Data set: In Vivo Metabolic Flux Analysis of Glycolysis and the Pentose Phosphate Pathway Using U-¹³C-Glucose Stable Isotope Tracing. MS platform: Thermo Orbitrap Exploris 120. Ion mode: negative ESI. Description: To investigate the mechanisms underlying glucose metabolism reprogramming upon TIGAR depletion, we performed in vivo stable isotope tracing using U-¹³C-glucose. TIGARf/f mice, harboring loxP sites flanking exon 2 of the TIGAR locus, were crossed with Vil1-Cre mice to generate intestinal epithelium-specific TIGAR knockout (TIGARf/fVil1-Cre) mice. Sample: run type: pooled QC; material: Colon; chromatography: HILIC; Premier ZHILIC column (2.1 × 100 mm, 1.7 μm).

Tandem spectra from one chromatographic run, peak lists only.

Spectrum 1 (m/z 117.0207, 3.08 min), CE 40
117.0206	17
99.9259	100

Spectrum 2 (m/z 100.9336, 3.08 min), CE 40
100.9339	100
73.0300	6
55.0191	8

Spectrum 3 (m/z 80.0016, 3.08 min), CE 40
80.0016	100
78.3919	2
71.7493	2
66.3162	2
64.3072	2
50.4948	2

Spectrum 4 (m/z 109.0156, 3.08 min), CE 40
109.0156	100
66.0096	9
63.5404	5
57.8524	6

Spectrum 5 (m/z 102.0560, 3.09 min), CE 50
102.0566	72
59.0139	100

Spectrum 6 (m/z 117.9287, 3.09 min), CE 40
117.9288	100
100.9260	23
90.0098	7

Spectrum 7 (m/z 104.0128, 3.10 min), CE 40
104.0129	100
61.0706	6
60.0173	7
59.0140	9

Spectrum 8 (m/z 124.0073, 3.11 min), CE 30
124.0073	100
82.9088	7
79.9576	28

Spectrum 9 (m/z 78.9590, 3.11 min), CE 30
79.0176	84
78.9590	55
78.9189	100

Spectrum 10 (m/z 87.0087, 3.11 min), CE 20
87.0091	100
84.3260	8

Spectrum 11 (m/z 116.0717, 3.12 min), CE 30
116.0718	100
99.9259	3

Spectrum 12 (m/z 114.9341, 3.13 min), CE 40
114.9341	100
99.9259	5
97.9314	25
84.9386	5
64.0552	2
